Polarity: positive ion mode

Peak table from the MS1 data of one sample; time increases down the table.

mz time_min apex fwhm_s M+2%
381.032 13.23 1.9e1 3 -
140.999 13.24 2.9e1 9 -
395.058 13.24 2.1e1 4 -
243.877 13.25 2.0e1 4 -
269.167 13.27 2.2e1 4 -
409.076 13.27 2.0e1 4 -
100.014 13.29 1.9e1 9 -
145.955 13.30 2.4e1 3 -
113.018 13.33 2.8e1 24 -
458.201 13.33 2.6e1 3 -
113.969 13.34 2.1e1 6 -
269.170 13.34 1.5e1 9 -
143.964 13.35 4.4e1 9 -
223.983 13.35 2.6e1 8 -
335.244 13.36 2.2e1 5 -
142.990 13.37 1.7e1 7 -
436.230 13.40 2.4e1 7 -
110.021 13.40 1.7e1 13 -
140.993 13.40 3.2e1 18 -
143.961 13.41 3.8e1 6 -
291.597 13.44 2.6e1 4 -
182.962 13.44 2.6e1 5 -
115.970 13.44 2.5e1 19 -
376.293 13.44 2.4e1 4 -
165.993 13.45 1.6e1 5 -
507.206 13.46 3.2e1 5 -
839.423 13.46 2.4e1 11 -
101.075 13.46 1.8e1 15 -
141.981 13.47 3.1e1 5 -
492.245 13.48 2.4e1 4 -
917.434 13.49 9.2e1 15 -
536.144 13.49 4.3e1 8 -
291.098 13.49 3.2e1 5 -
300.959 13.49 2.7e1 7 -
543.140 13.49 2.4e1 4 -
491.249 13.50 6.8e1 7 -
538.157 13.50 4.9e1 6 -
991.462 13.50 4.3e1 5 -
619.076 13.50 1.6e1 5 -
578.150 13.51 5.7e1 11 -
536.151 13.51 4.9e1 7 -
1024.362 13.51 4.6e1 8 -
291.599 13.51 3.9e1 5 -
1123.262 13.51 2.0e1 3 -
269.084 13.51 1.9e1 6 -
975.360 13.51 1.8e1 6 -
270.587 13.51 3.6e1 10 -
580.172 13.51 3.4e1 7 -
973.383 13.51 3.3e1 4 -
780.751 13.51 2.4e1 5 -
538.651 13.51 1.8e1 5 -
711.148 13.52 7.9e1 10 -
947.436 13.52 7.6e1 7 -
1019.369 13.52 4.8e1 5 -
509.251 13.52 4.4e1 9 -
1504.573 13.52 3.3e1 7 -
115.965 13.52 1.8e1 3 -
1121.262 13.52 1.7e1 4 -
513.181 13.52 1.6e1 4 -
888.443 13.53 3.4e1 7 -
143.958 13.53 3.3e1 5 -
291.594 13.54 4.7e1 7 -
974.345 13.54 2.1e1 6 -
562.272 13.54 2.0e1 4 -
290.597 13.55 8.7e1 14 -
313.250 13.55 7.6e1 10 -
271.084 13.55 6.1e1 11 -
537.153 13.55 5.2e1 6 -
143.963 13.55 3.5e1 5 -
1025.368 13.55 2.7e1 8 -
780.257 13.55 2.7e1 10 -
537.643 13.55 1.6e1 5 -
968.453 13.56 2.7e1 3 -
223.986 13.56 2.0e1 9 -
639.073 13.57 2.9e1 16 -
633.347 13.57 2.7e1 3 -
543.138 13.57 2.5e1 4 -
464.184 13.57 1.9e1 7 -
527.198 13.57 1.7e1 4 -
641.059 13.59 2.0e1 10 -
418.219 13.61 2.0e1 4 -
507.226 13.61 2.4e1 4 -
291.595 13.64 2.0e1 3 -
580.160 13.64 1.8e1 4 -
541.147 13.65 6.1e1 4 -
145.957 13.65 2.3e1 4 -
110.026 13.65 1.9e1 6 -
435.224 13.67 4.4e1 11 -
243.874 13.67 3.4e1 4 -
591.048 13.67 1.6e1 4 -
457.207 13.68 5.5e1 15 -
100.016 13.68 1.7e1 26 -
617.379 13.68 1.5e1 4 -
338.257 13.69 3.4e1 7 -
263.228 13.70 5.4e1 11 -
333.119 13.72 5.0e1 3 -
491.135 13.72 4.4e1 3 -
319.284 13.72 2.7e1 4 -
259.196 13.72 1.6e1 4 -
182.966 13.73 3.1e1 3 -
142.990 13.74 2.0e1 14 -
184.983 13.75 5.2e1 37 -
376.293 13.75 4.1e1 4 -
223.984 13.76 2.1e1 4 -
141.957 13.77 2.0e1 6 -
140.996 13.78 5.2e1 13 -
545.348 13.78 6.4e1 6 -
143.962 13.78 5.6e1 8 -
141.986 13.78 4.9e1 8 -
563.353 13.78 3.4e1 8 -
113.967 13.78 1.7e1 14 -
457.203 13.79 4.6e1 15 -
243.881 13.80 3.3e1 4 -
165.989 13.80 1.8e1 4 -
143.965 13.81 4.8e1 3 -
186.978 13.81 3.5e1 4 -
115.968 13.82 3.1e1 36 -
435.221 13.82 2.7e1 8 -
184.982 13.83 6.5e1 11 -
284.898 13.83 1.9e1 8 -
113.018 13.84 3.2e1 49 -
182.964 13.84 3.2e1 2 -
336.314 13.85 4.5e1 3 -
112.520 13.85 4.2e1 21 -
184.985 13.87 7.4e1 9 -
143.960 13.87 4.7e1 4 -
101.076 13.87 2.4e1 21 -
385.274 13.88 1.7e1 4 -
100.016 13.92 1.9e1 16 -
117.968 13.93 1.8e1 3 -
245.872 13.94 1.8e1 4 -
338.263 13.94 1.7e1 6 -
491.140 13.95 2.9e1 4 -
110.023 13.95 1.9e1 20 -
839.419 13.96 1.9e1 9 -
142.993 13.97 2.0e1 10 -
508.307 13.97 1.7e1 6 -
571.421 13.97 1.6e1 10 -
417.220 13.98 5.2e1 10 -
141.984 13.98 4.4e1 4 -
533.388 13.98 2.5e1 2 -
617.381 13.99 3.6e1 5 -
633.368 13.99 3.4e1 5 -
165.990 13.99 2.6e1 11 -
616.365 13.99 1.9e1 3 -
599.364 14.00 6.1e1 4 -
284.903 14.02 1.7e1 4 -
158.961 14.03 1.7e1 7 -
140.995 14.04 4.9e1 8 -
182.964 14.04 3.7e1 17 -
100.014 14.04 1.9e1 6 -
186.978 14.05 3.4e1 8 -
140.998 14.05 4.7e1 13 -
356.272 14.05 2.5e1 4 -
243.879 14.06 4.3e1 13 -
445.093 14.06 3.0e1 4 -
110.020 14.06 1.8e1 18 -
139.990 14.07 8.7e1 37 -
145.954 14.07 2.7e1 11 -
486.085 14.07 2.6e1 3 -
411.179 14.08 2.3e1 4 -
223.981 14.08 2.3e1 5 -
435.236 14.09 1.6e1 5 -
353.303 14.11 7.4e1 5 -
112.520 14.11 3.4e1 51 -
184.986 14.11 5.9e1 4 -
453.379 14.11 1.5e1 4 -
725.564 14.12 2.8e1 4 -
615.363 14.14 2.1e1 4 -
261.211 14.15 9.2e1 4 -
333.139 14.15 6.9e1 4 -
332.128 14.15 4.4e1 5 -
109.106 14.15 2.7e1 4 -
600.371 14.16 7.3e1 5 -
610.325 14.16 5.4e1 4 -
243.204 14.16 3.8e1 5 -
617.363 14.16 3.7e1 3 -
435.053 14.16 2.8e1 2 -
123.121 14.16 2.6e1 4 -
616.361 14.16 4.3e1 5 -
417.221 14.17 3.8e1 6 -
269.062 14.17 1.8e1 5 -
101.074 14.17 1.7e1 8 -
1045.520 14.18 5.4e1 3 -
182.959 14.18 3.1e1 6 -
100.017 14.19 1.8e1 4 -
738.361 14.21 6.6e1 6 -
692.356 14.21 3.5e1 3 -
1094.567 14.22 7.6e1 5 -
811.467 14.22 7.5e1 6 -
749.366 14.22 6.0e1 7 -
1096.557 14.22 5.5e1 6 -
273.068 14.22 5.5e1 4 -
725.348 14.22 5.0e1 5 -
831.227 14.22 4.5e1 2 -
425.261 14.22 4.1e1 3 -
668.342 14.22 4.1e1 6 -
386.172 14.22 4.0e1 3 -
764.315 14.22 3.9e1 4 -
1094.048 14.22 2.1e1 3 -
